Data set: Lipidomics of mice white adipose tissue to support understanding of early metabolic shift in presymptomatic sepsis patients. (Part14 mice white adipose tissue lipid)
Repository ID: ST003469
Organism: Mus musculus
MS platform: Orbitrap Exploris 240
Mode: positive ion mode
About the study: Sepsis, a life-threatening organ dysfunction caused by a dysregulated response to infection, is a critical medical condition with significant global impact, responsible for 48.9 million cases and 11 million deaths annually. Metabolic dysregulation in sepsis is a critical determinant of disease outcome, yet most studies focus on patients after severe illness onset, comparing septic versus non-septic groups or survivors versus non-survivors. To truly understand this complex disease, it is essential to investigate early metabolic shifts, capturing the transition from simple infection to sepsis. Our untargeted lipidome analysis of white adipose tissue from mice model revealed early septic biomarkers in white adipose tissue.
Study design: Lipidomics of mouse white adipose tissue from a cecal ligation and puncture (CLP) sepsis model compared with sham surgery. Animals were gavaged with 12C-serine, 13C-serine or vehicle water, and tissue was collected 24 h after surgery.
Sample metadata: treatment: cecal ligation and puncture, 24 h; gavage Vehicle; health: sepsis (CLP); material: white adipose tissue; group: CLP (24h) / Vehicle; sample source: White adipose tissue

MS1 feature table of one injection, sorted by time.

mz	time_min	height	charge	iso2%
241.215	0.55	2.5e6	2	-
221.170	0.55	2.0e6	-	-
768.536	0.56	2.1e6	-	-
219.712	0.56	1.7e6	2	-
521.335	0.56	1.6e6	-	-
241.204	0.56	1.6e6	2	-
256.850	0.56	1.3e6	-	-
362.759	0.56	1.1e6	2	-
441.332	0.56	6.8e5	-	-
302.196	0.57	1.8e6	1	-
608.385	0.57	6.1e5	-	-
564.359	0.57	5.4e5	-	-
344.228	0.58	1.5e6	-	-
388.254	0.58	1.1e6	-	-
327.201	0.58	1.0e6	-	-
476.306	0.58	7.6e5	-	-
503.136	0.61	4.4e6	-	-
227.451	0.63	4.1e6	-	-
241.093	0.64	6.8e6	-	-
341.047	0.64	3.2e6	-	-
219.174	0.68	1.8e6	-	-
240.113	0.69	7.6e6	-	-
635.315	0.71	4.9e6	-	-
205.079	0.72	8.3e6	-	-
449.349	0.74	8.7e6	1	-
376.259	0.75	3.6e6	-	-
272.061	0.75	3.4e6	-	-
458.254	0.75	2.3e6	-	-
274.057	0.75	2.0e6	-	-
393.286	0.76	4.4e6	-	-
281.138	0.76	4.0e6	-	-
295.118	0.76	2.5e6	-	-
453.167	0.77	2.7e6	-	-
223.064	0.77	2.2e6	-	-
397.201	0.77	2.0e6	-	-
502.316	0.77	9.3e5	-	-
250.119	0.78	3.9e6	-	-
437.193	0.78	2.3e6	-	-
736.355	0.78	5.1e5	-	-
228.268	0.80	5.5e5	-	-
219.095	0.80	5.0e5	-	-
724.966	0.80	4.4e5	2	-
355.070	0.83	8.9e5	-	-
288.289	0.83	5.2e5	-	-
390.219	0.83	4.9e5	-	-
245.111	0.87	3.5e6	1	-
470.290	0.88	1.9e6	1	-
297.082	0.88	1.5e6	1	17
567.364	0.88	6.7e5	1	-
414.227	0.88	5.7e5	-	-
304.300	0.88	4.5e5	-	-
223.064	0.89	4.1e6	-	-
225.043	0.89	7.1e5	-	-
337.075	0.89	4.9e5	-	-
506.267	0.90	1.4e6	1	29
266.150	0.90	1.2e6	-	-
210.087	0.90	9.8e5	-	-
433.178	0.90	9.7e5	1	37
660.489	0.92	5.0e5	1	-
478.322	0.93	7.8e5	1	-
616.463	0.93	6.3e5	1	-
572.437	0.94	6.0e5	1	-
528.411	0.95	6.6e5	-	-
280.263	0.99	4.8e5	1	-
568.340	1.00	3.5e6	1	7
850.542	1.03	5.4e5	1	20
674.505	1.03	4.6e5	1	-
630.479	1.04	5.6e5	1	-
596.335	1.04	4.4e5	-	-
526.293	1.05	1.6e6	1	-
277.216	1.05	9.4e5	1	-
484.384	1.05	8.6e5	1	-
544.340	1.06	7.1e6	1	6
355.284	1.06	1.0e6	1	-
586.453	1.06	6.3e5	1	-
398.326	1.06	5.2e5	1	-
440.358	1.07	9.6e5	1	-
542.426	1.07	6.9e5	1	-
298.082	1.08	8.3e6	-	-
411.094	1.08	7.4e6	1	19
434.170	1.08	5.3e6	1	18
299.078	1.08	5.1e6	1	5
281.051	1.08	5.1e6	-	-
427.068	1.08	4.5e6	1	26
225.043	1.08	4.2e6	-	-
224.062	1.08	3.5e6	1	8
225.060	1.08	2.8e6	-	-
355.070	1.08	2.6e6	1	11
227.022	1.08	1.1e6	-	-
248.059	1.08	1.1e6	-	-
207.033	1.08	7.7e5	-	-
448.185	1.08	6.7e5	1	-
283.047	1.08	5.8e5	-	-
494.324	1.08	5.6e5	1	-
322.077	1.08	5.5e5	-	-
226.042	1.08	5.4e5	-	-
520.340	1.09	9.1e6	1	6
572.335	1.09	2.2e6	1	-
396.332	1.09	1.3e6	1	-
554.288	1.09	1.2e6	1	-
282.050	1.09	8.8e5	-	-
498.400	1.09	6.0e5	1	-
379.305	1.09	4.5e5	-	-
502.293	1.10	2.3e6	1	6
448.342	1.10	1.1e6	1	-
233.190	1.10	6.0e5	-	-
335.279	1.11	1.1e6	1	-
454.374	1.11	6.2e5	1	-
620.358	1.11	4.9e5	1	-
564.296	1.11	4.8e5	1	-
424.342	1.13	2.2e6	1	-
478.293	1.13	7.9e5	1	-
530.288	1.14	3.0e6	1	5
291.253	1.14	7.3e5	-	-
291.232	1.14	6.2e5	1	-
410.348	1.14	4.8e5	1	-
570.355	1.20	6.1e5	1	8
356.389	1.23	2.7e6	1	3
282.279	1.24	1.5e6	1	-
300.290	1.24	8.3e5	1	-
458.348	1.25	8.2e5	1	-
457.252	1.27	5.8e5	1	-
414.321	1.29	1.1e6	1	4
324.290	1.29	7.7e5	1	-
397.295	1.29	5.8e5	1	-
284.331	1.30	1.2e6	1	-
417.336	1.31	3.2e6	1	4
370.295	1.31	2.0e6	1	3
330.337	1.31	6.8e5	1	-
333.240	1.32	1.2e6	1	-
227.128	1.32	6.5e5	1	-
398.326	1.32	5.2e5	1	-
298.347	1.33	5.3e6	1	2
293.247	1.33	4.8e6	1	3
400.342	1.33	3.3e6	1	4
317.247	1.36	2.1e6	1	-
285.221	1.36	1.1e6	1	-
357.240	1.36	1.0e6	1	-
309.242	1.39	1.7e6	1	-
277.216	1.39	7.0e5	1	-
556.442	1.39	5.3e5	1	-
449.079	1.40	9.5e5	1	26
431.068	1.40	6.6e5	1	23
426.358	1.41	4.7e6	1	-
270.316	1.42	1.5e6	-	-
219.174	1.42	8.0e5	-	-
402.358	1.42	6.3e5	-	-
526.431	1.42	5.4e5	-	-
299.078	1.43	9.0e6	1	5
225.043	1.43	7.2e6	-	-
522.204	1.43	6.6e6	1	29
225.060	1.43	6.1e6	-	-
202.078	1.43	5.8e6	1	-
300.061	1.43	5.4e6	-	-
301.058	1.43	4.8e6	1	-
248.059	1.43	2.5e6	-	-
227.022	1.43	1.9e6	-	-
282.051	1.43	1.5e6	-	-
207.033	1.43	1.4e6	-	-
528.392	1.43	1.3e6	-	-
283.047	1.43	1.3e6	-	-
454.293	1.43	1.3e6	-	-
449.114	1.43	1.2e6	-	-
375.095	1.43	1.1e6	-	-
322.077	1.43	9.8e5	-	-
283.030	1.43	9.8e5	-	-
203.086	1.43	9.6e5	-	-
250.038	1.43	9.4e5	-	-
512.416	1.43	8.2e5	-	-
227.040	1.43	8.2e5	-	-
341.108	1.43	8.0e5	-	-
516.042	1.43	5.9e5	-	-
462.146	1.43	5.8e5	-	-
209.012	1.43	5.4e5	-	-
241.074	1.43	4.9e5	-	-
281.051	1.44	8.2e6	-	-
224.062	1.44	7.5e6	1	9
522.355	1.44	6.3e6	1	8
467.125	1.44	3.9e6	1	-
429.089	1.44	2.8e6	1	26
494.173	1.44	1.4e6	1	31
226.042	1.44	8.3e5	-	-
229.001	1.44	7.4e5	-	-
342.336	1.44	7.0e5	-	-
623.064	1.44	5.4e5	-	-
604.363	1.45	4.5e6	1	-
256.300	1.45	2.9e6	1	-
531.274	1.45	1.9e6	-	-
548.301	1.45	9.1e5	-	-
468.390	1.45	7.8e5	-	-
424.363	1.48	8.6e5	1	-
487.352	1.50	1.1e6	1	-
378.316	1.50	7.7e5	1	-
480.309	1.51	1.6e6	1	-
368.352	1.52	5.2e5	1	-
523.097	1.53	1.5e6	1	31
540.124	1.53	1.1e6	1	30
319.263	1.53	9.6e5	1	-
324.290	1.53	7.2e5	1	-
480.344	1.53	6.9e5	1	-
363.310	1.53	6.1e5	1	-
686.574	1.53	5.5e5	1	-
505.087	1.53	4.6e5	1	30
300.290	1.54	8.5e5	1	-
568.155	1.54	4.6e5	1	34
412.379	1.56	9.4e5	1	-
355.070	1.57	1.6e6	1	18
415.321	1.57	1.3e6	1	-
488.410	1.57	7.7e5	1	-
319.284	1.57	5.5e5	1	-
397.310	1.57	4.4e5	1	-
637.305	1.58	1.2e6	1	9
654.332	1.59	3.7e6	1	8
710.395	1.59	1.7e6	1	11
682.363	1.59	9.2e5	1	8
311.258	1.62	5.6e5	1	-
326.305	1.63	6.0e5	1	-
438.298	1.63	5.7e5	1	-
412.426	1.71	6.2e5	1	4
464.314	1.72	4.3e5	1	-
523.097	1.73	5.2e5	1	32
505.087	1.73	5.0e5	-	-
540.124	1.73	4.4e5	1	32
464.410	1.81	8.2e5	1	5
382.368	1.84	3.3e6	1	3
300.290	1.85	1.0e6	1	-
358.368	1.85	8.7e5	1	-
428.373	1.89	6.0e6	1	4
523.097	1.89	1.8e6	1	33
540.124	1.89	5.0e5	1	-
505.087	1.89	4.4e5	-	-
546.353	1.93	1.1e6	1	-
427.303	1.94	1.1e6	1	-
387.311	1.94	7.8e5	1	-
450.379	1.94	5.9e5	1	-
454.389	1.96	7.1e5	1	-
326.305	1.97	8.4e5	-	-
523.097	1.99	1.3e6	1	-
255.211	1.99	4.5e5	-	-
298.347	2.02	5.7e6	1	-
315.093	2.02	4.6e6	1	18
285.009	2.02	1.2e6	-	-
429.089	2.02	9.9e5	-	-
536.165	2.02	9.5e5	-	-
268.978	2.02	9.1e5	-	-
598.188	2.02	5.9e5	-	-
559.131	2.03	8.9e6	1	32
297.082	2.03	5.4e6	1	16
375.094	2.03	4.9e6	1	-
299.062	2.03	4.7e6	1	-
225.043	2.03	4.6e6	-	-
224.063	2.03	2.7e6	-	-
503.108	2.03	1.8e6	1	-
227.022	2.03	1.7e6	-	-
581.188	2.03	1.4e6	-	-
248.059	2.03	1.3e6	-	-
267.000	2.03	7.9e5	-	-
227.452	2.03	7.6e5	-	-
229.001	2.03	5.6e5	-	-
445.120	2.04	6.8e6	1	28
482.324	2.04	6.4e6	1	-
568.192	2.04	3.0e6	1	37
281.052	2.04	2.4e6	1	-
225.061	2.04	2.0e6	-	-
610.239	2.04	8.0e5	-	-
370.368	2.05	5.1e6	1	-
203.086	2.05	2.2e6	-	-
518.369	2.06	2.5e6	1	-
574.431	2.06	1.4e6	1	-
523.324	2.06	9.7e5	-	-
546.400	2.07	8.0e5	-	-
496.421	2.07	5.2e5	-	-
321.242	2.09	6.0e5	1	-
270.316	2.09	4.3e5	-	-
614.143	2.11	5.7e5	1	-
452.395	2.13	4.6e5	1	-
714.605	2.16	1.6e6	1	-
742.637	2.16	1.4e6	1	-
728.624	2.16	4.3e5	-	-
499.189	2.17	4.4e5	-	-
704.585	2.18	6.8e5	-	-
515.396	2.19	7.1e6	2	-
415.237	2.19	4.9e6	1	3
707.503	2.19	3.7e6	1	15
690.533	2.19	3.2e6	-	-
685.578	2.19	2.9e6	-	-
713.511	2.19	2.9e6	1	13
714.473	2.19	2.5e6	1	13
762.504	2.19	1.5e6	1	10
1037.772	2.19	1.4e6	1	-
683.544	2.19	1.4e6	-	-
685.521	2.19	1.3e6	1	10
680.535	2.19	1.1e6	2	-
685.030	2.19	8.5e5	-	-
712.515	2.19	7.1e5	-	-
798.425	2.19	7.0e5	1	-
797.476	2.19	6.7e5	1	15
369.240	2.19	4.7e5	1	-
313.274	2.20	2.5e6	1	-
331.284	2.20	1.8e6	1	-
735.485	2.20	1.6e6	1	35
729.536	2.20	6.5e5	1	25
399.259	2.20	5.7e5	1	-
447.099	2.20	5.3e5	1	23
425.222	2.20	4.5e5	1	-
729.486	2.20	4.3e5	1	23
508.376	2.21	9.8e5	1	-
706.507	2.21	7.6e5	-	-
371.240	2.21	5.3e5	1	-
483.226	2.22	6.5e5	1	-
533.280	2.23	1.2e6	1	-
355.070	2.25	3.6e6	1	17
448.185	2.25	9.1e5	1	17
228.196	2.25	7.4e5	1	-
505.086	2.25	6.1e5	1	25
459.416	2.25	5.5e5	1	-
408.308	2.25	5.1e5	1	-
476.216	2.25	5.0e5	1	27
431.384	2.27	5.3e5	1	-
778.673	2.27	5.0e5	1	-
690.141	2.28	1.2e6	1	50
540.124	2.30	1.3e6	1	34
523.097	2.30	1.1e6	1	33
568.156	2.30	5.8e5	1	31
424.415	2.36	5.7e5	1	-
519.139	2.38	1.2e6	1	32
463.130	2.38	4.6e5	-	-
466.329	2.39	2.0e6	1	-
704.191	2.39	5.8e5	1	47
691.530	2.39	5.3e5	1	19
715.509	2.39	4.4e5	1	-
943.715	2.40	1.6e6	1	20
466.426	2.40	1.2e6	1	-
488.311	2.40	9.1e5	1	-
353.266	2.40	5.5e5	1	-
560.369	2.40	4.9e5	1	-
959.689	2.40	4.6e5	1	-
449.152	2.41	3.1e6	1	-
683.387	2.41	2.5e6	1	24
214.918	2.41	2.4e6	-	-
319.194	2.41	1.6e6	1	-
465.125	2.41	1.4e6	1	62
699.360	2.41	1.1e6	1	64
232.928	2.41	1.1e6	-	-
387.182	2.41	1.1e6	1	-
255.944	2.41	1.0e6	-	-
667.410	2.41	1.0e6	1	26
750.374	2.41	1.0e6	1	25
451.185	2.41	9.6e5	1	-
467.162	2.41	6.2e5	1	-
493.232	2.41	6.2e5	1	-
917.622	2.41	5.7e5	1	34
755.397	2.41	5.7e5	1	14
693.425	2.41	5.7e5	1	-
415.237	2.41	5.6e5	1	-
546.353	2.41	5.4e5	1	-
300.145	2.41	4.8e5	1	-
467.205	2.41	4.8e5	1	-
1000.583	2.41	4.8e5	1	38
433.175	2.41	4.5e5	1	-
335.167	2.41	4.4e5	1	-
687.412	2.41	4.3e5	1	42
394.217	2.42	2.2e6	1	-
984.609	2.42	1.4e6	1	23
210.110	2.42	1.3e6	1	-
764.426	2.42	1.3e6	1	11
758.409	2.42	1.2e6	1	15
371.240	2.42	1.0e6	1	-
337.167	2.42	1.0e6	1	40
530.191	2.42	6.8e5	1	-
524.175	2.42	6.4e5	1	-
379.282	2.42	5.9e5	1	-
599.435	2.42	5.4e5	1	-
1218.844	2.42	5.3e5	1	32
998.660	2.42	5.2e5	1	-
1046.580	2.42	4.9e5	1	36
992.644	2.42	4.9e5	1	-
405.155	2.42	4.6e5	1	43
978.592	2.42	4.5e5	1	46
236.168	2.42	4.4e5	-	-
469.120	2.42	4.3e5	-	-
969.731	2.43	8.4e5	1	16
429.089	2.44	3.7e6	1	23
690.141	2.44	2.6e6	1	47
447.099	2.44	1.5e6	1	25
537.149	2.44	9.0e5	1	31
408.308	2.45	7.9e5	1	-
424.282	2.45	6.5e5	1	-
228.196	2.46	6.5e5	-	-
484.436	2.46	5.5e5	1	-
582.207	2.46	4.5e5	1	38
431.384	2.46	4.3e5	1	-
469.081	2.61	1.0e6	1	24
547.402	2.62	1.8e6	1	8
447.099	2.62	9.7e5	1	23
429.089	2.62	7.4e5	1	22
474.313	2.62	6.5e5	1	-
519.371	2.62	6.2e5	1	5
464.126	2.62	5.5e5	1	25
410.399	2.68	1.9e6	1	4
